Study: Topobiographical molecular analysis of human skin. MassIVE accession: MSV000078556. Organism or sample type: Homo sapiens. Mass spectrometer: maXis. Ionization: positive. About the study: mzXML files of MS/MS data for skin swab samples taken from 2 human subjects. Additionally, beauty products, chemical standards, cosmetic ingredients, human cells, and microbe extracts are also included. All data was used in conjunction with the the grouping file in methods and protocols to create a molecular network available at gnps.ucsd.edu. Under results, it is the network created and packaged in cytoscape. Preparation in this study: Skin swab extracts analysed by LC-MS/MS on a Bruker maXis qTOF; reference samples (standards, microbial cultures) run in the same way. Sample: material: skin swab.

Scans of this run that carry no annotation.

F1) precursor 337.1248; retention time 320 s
115.059   84,
121.098   67,
134.956   74,
137.104   119,
148.982   74,
149.108   80,
151.152   71,
153.131   67,
155.104   67,
161.134   80,
177.080   74,
221.123   71,
235.006   71,
245.197   84,
253.011   67,
254.867   77,
282.257   71,
293.201   71,
299.203   87,
303.161   71,
326.171   77,
335.217   999

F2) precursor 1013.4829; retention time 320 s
125.060   999,
155.086   652,
167.104   782,
169.096   934,
171.117   565,
187.139   565,
195.117   825,
227.145   586,
307.214   565,
331.198   565,
332.206   847,
388.215   608,
391.228   869,
393.250   565,
489.256   586,
582.331   565,
593.286   782,
631.666   565,
653.293   847,
772.362   630,
798.350   565,
1010.466   630

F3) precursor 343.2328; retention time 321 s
97.029   71,
105.033   620,
105.069   77,
125.093   77,
149.056   71,
163.075   999,
164.080   68,
165.088   71,
171.099   89,
173.115   71,
183.100   71,
189.119   96,
191.109   102,
227.133   68,
251.205   71,
302.009   74,
307.178   68,
325.204   108,
325.339   83,
326.197   151,
341.207   71,
341.271   68

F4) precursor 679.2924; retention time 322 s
149.059   77,
149.097   55,
150.061   85,
163.071   81,
195.021   55,
222.108   64,
337.103   673,
338.110   250,
360.218   57,
363.217   59,
365.136   999,
365.193   127,
365.243   77,
366.139   217,
384.249   57,
396.090   59,
402.248   61,
465.726   57,
484.027   57,
514.276   64,
580.166   57,
677.298   57

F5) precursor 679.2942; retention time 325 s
91.054   32,
113.065   38,
123.079   36,
155.106   34,
163.078   38,
165.080   35,
169.159   42,
233.214   36,
245.134   35,
306.208   36,
333.276   39,
337.103   616,
337.226   39,
338.106   100,
365.137   999,
366.140   236,
367.102   35,
372.085   35,
490.219   38,
518.704   34,
556.277   38,
677.394   40

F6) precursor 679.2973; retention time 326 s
111.147   30,
133.068   31,
149.059   30,
159.116   31,
183.102   30,
195.043   30,
227.060   31,
255.179   31,
264.172   31,
267.004   31,
273.207   39,
292.196   31,
337.105   507,
338.111   95,
365.135   999,
366.140   390,
366.200   56,
419.203   32,
442.223   32,
518.826   34,
537.344   34,
563.319   32

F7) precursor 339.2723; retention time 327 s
105.033   21,
227.120   23,
275.162   21,
337.104   999,
337.233   33

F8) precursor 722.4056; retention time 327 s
115.055   133,
119.085   215,
129.071   164,
131.083   154,
141.069   157,
143.085   195,
155.086   110,
169.100   144,
225.164   346,
285.186   284,
286.190   229,
337.104   175,
345.206   616,
346.213   226,
405.228   359,
406.227   123,
465.251   236,
526.280   120,
585.281   157,
645.313   999,
646.315   373,
647.331   116

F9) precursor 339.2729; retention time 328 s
163.072   32,
303.159   20,
337.103   999,
337.214   29,
337.238   44

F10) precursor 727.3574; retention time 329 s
107.052   447,
117.074   507,
129.068   418,
131.088   999,
155.072   373,
183.117   418,
215.177   402,
225.166   492,
242.167   477,
249.076   387,
268.087   402,
285.183   626,
313.167   373,
337.099   418,
401.242   387,
409.908   418,
414.113   373,
439.260   447,
556.117   477,
644.391   402,
675.207   432,
725.279   537

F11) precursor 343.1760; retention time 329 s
105.034   641,
107.035   78,
121.102   75,
135.120   95,
141.021   75,
147.015   72,
163.074   999,
164.078   283,
180.106   72,
207.141   72,
213.104   89,
245.228   75,
255.153   78,
280.102   82,
287.090   85,
292.274   75,
293.210   78,
296.282   75,
316.140   78,
321.144   75,
328.177   119,
341.250   85

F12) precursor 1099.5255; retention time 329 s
105.072   342,
191.087   288,
193.099   342,
231.123   315,
357.225   468,
417.241   558,
477.268   540,
559.268   297,
598.312   297,
680.294   288,
680.329   468,
681.305   297,
739.340   540,
740.331   324,
800.352   432,
859.371   999,
860.359   369,
919.390   387,
980.402   450,
1039.435   432,
1096.521   414,
1097.420   378

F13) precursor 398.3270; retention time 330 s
105.074   184,
113.069   111,
114.055   92,
115.087   165,
141.071   111,
143.107   111,
149.133   158,
159.077   741,
181.121   92,
189.117   100,
205.201   131,
206.195   92,
211.065   92,
223.204   207,
250.141   100,
259.094   96,
299.181   92,
356.112   92,
356.307   100,
358.201   108,
381.274   999,
382.278   476

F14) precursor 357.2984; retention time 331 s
97.097   62,
102.055   38,
105.032   131,
106.037   39,
123.121   42,
129.066   228,
130.049   725,
131.052   56,
147.077   429,
149.069   38,
152.939   45,
153.055   38,
163.076   999,
167.138   39,
169.122   39,
211.205   73,
228.229   204,
275.211   41,
321.244   62,
339.260   54,
340.250   77,
355.169   41

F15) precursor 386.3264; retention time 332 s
113.070   213,
114.056   120,
115.088   86,
159.076   915,
160.084   179,
192.878   82,
211.206   120,
212.205   61,
278.221   63,
305.107   107,
323.119   114,
323.272   76,
325.286   70,
341.131   293,
342.131   61,
351.261   65,
352.267   99,
359.145   82,
364.149   82,
369.275   999,
370.277   489,
371.278   97

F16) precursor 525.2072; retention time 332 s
121.098   724,
130.078   550,
150.061   999,
153.092   599,
157.103   649,
179.003   575,
191.106   750,
205.111   625,
235.219   700,
256.132   625,
293.169   599,
295.113   625,
301.210   599,
309.210   599,
318.130   724,
337.255   700,
438.184   575,
455.343   625,
480.459   599,
505.305   700,
506.372   700,
523.320   774

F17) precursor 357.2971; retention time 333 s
105.033   427,
119.086   81,
127.042   111,
129.064   165,
130.049   131,
147.073   92,
163.042   88,
163.074   999,
178.127   73,
181.117   81,
181.162   88,
183.140   81,
191.180   96,
211.192   88,
279.201   104,
299.164   88,
302.233   73,
305.244   73,
334.300   73,
337.222   88,
340.256   88,
349.230   77

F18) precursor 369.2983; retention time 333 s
91.055   71,
101.070   161,
111.079   82,
121.103   147,
122.104   76,
129.065   680,
130.050   999,
135.117   125,
147.077   776,
148.078   133,
205.193   261,
223.204   335,
224.209   71,
240.231   248,
241.236   114,
279.128   68,
306.245   112,
323.261   117,
352.255   234,
367.146   191,
367.205   79,
367.239   169

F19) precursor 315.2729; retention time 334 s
105.033   164,
109.099   53,
111.117   43,
123.118   51,
125.132   46,
127.111   70,
133.106   48,
137.093   52,
141.128   104,
147.116   75,
149.060   999,
150.063   95,
151.065   51,
155.143   92,
161.133   52,
207.171   65,
243.208   46,
245.227   213,
263.238   94,
279.230   153,
281.249   85,
299.261   69

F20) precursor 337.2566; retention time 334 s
110.978   422,
125.093   442,
126.095   461,
138.099   442,
141.106   461,
155.106   615,
155.140   442,
181.125   500,
193.195   442,
194.158   480,
195.110   442,
201.166   518,
221.121   480,
265.194   461,
277.257   480,
282.261   884,
298.157   461,
300.258   980,
319.191   461,
327.734   442,
335.186   826,
335.219   999

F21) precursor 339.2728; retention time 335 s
105.035   25,
119.082   26,
121.106   27,
135.120   32,
147.080   29,
159.972   26,
188.042   30,
205.128   26,
209.077   27,
221.815   29,
229.117   34,
243.965   30,
260.119   31,
261.143   29,
268.155   29,
281.164   31,
287.231   26,
299.143   26,
307.137   36,
319.230   42,
337.105   999,
337.236   50

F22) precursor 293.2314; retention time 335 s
95.053   151,
121.102   158,
129.091   113,
147.083   132,
149.098   253,
151.117   98,
164.114   128,
171.108   98,
173.099   98,
175.151   94,
189.140   98,
206.137   102,
211.137   98,
220.035   113,
223.131   999,
224.138   109,
227.054   136,
247.159   98,
247.199   162,
275.201   694,
276.202   143,
288.081   98

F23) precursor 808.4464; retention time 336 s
91.054   207,
117.066   171,
129.069   225,
130.081   177,
131.087   225,
142.074   183,
167.089   248,
183.118   219,
197.133   242,
209.131   195,
251.179   296,
275.152   177,
311.204   408,
371.223   739,
385.219   171,
431.241   420,
432.244   260,
491.266   272,
492.267   201,
731.350   999,
732.346   751,
733.362   290

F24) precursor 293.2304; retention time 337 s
95.046   93,
99.081   97,
125.094   79,
133.101   88,
141.089   126,
146.067   70,
151.112   999,
152.116   210,
159.117   88,
163.110   95,
171.101   99,
177.128   273,
178.131   86,
223.131   113,
247.205   135,
249.223   90,
257.194   72,
259.200   88,
261.114   65,
275.201   395,
276.202   90,
277.217   115

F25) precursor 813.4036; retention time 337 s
95.088   477,
119.068   477,
119.087   569,
131.083   538,
155.086   753,
157.102   953,
163.062   446,
169.097   461,
173.133   507,
181.099   477,
209.131   538,
251.181   830,
252.180   907,
492.281   507,
513.249   584,
573.267   553,
672.329   523,
732.335   999,
733.339   584,
753.326   707,
809.409   876,
810.388   538

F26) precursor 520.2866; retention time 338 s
105.034   391,
113.061   78,
117.091   379,
135.101   69,
149.025   123,
163.076   999,
164.081   69,
173.134   69,
177.109   72,
184.145   75,
201.123   81,
207.068   96,
218.081   81,
221.116   93,
221.161   93,
262.163   93,
265.106   265,
280.152   78,
323.150   105,
353.214   78,
369.134   99,
518.309   117

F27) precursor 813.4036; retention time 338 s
112.086   531,
131.084   978,
133.066   595,
142.071   531,
145.104   595,
173.128   510,
175.112   999,
187.109   956,
253.150   744,
453.231   999,
504.327   552,
513.237   701,
514.261   808,
517.279   574,
553.297   531,
572.849   552,
610.546   574,
623.222   531,
771.415   510,
779.360   510,
811.342   893,
811.508   531

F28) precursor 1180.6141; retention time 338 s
131.085   423,
159.116   436,
169.104   500,
193.098   500,
219.115   692,
223.147   410,
243.140   449,
246.135   576,
273.162   436,
351.219   487,
365.205   705,
383.236   564,
384.252   461,
443.255   705,
503.277   576,
706.330   397,
765.328   513,
945.398   999,
1005.428   794,
1043.455   474,
1065.445   833,
1125.476   423

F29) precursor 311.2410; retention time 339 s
105.074   45,
125.096   83,
131.087   58,
133.103   43,
139.112   43,
149.062   41,
149.130   58,
171.100   58,
191.139   73,
193.119   70,
195.142   41,
210.090   41,
211.130   134,
223.129   43,
257.192   68,
265.253   60,
275.202   96,
276.204   91,
293.211   999,
294.213   308,
295.204   53,
309.131   43

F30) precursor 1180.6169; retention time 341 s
86.877   245,
117.071   264,
143.085   471,
157.099   377,
159.115   255,
207.116   321,
233.127   264,
239.138   292,
259.148   292,
273.165   349,
333.183   292,
343.137   283,
348.204   264,
383.230   471,
612.355   255,
683.348   292,
825.377   330,
885.375   358,
945.406   999,
946.408   255,
1005.432   396,
1065.454   415
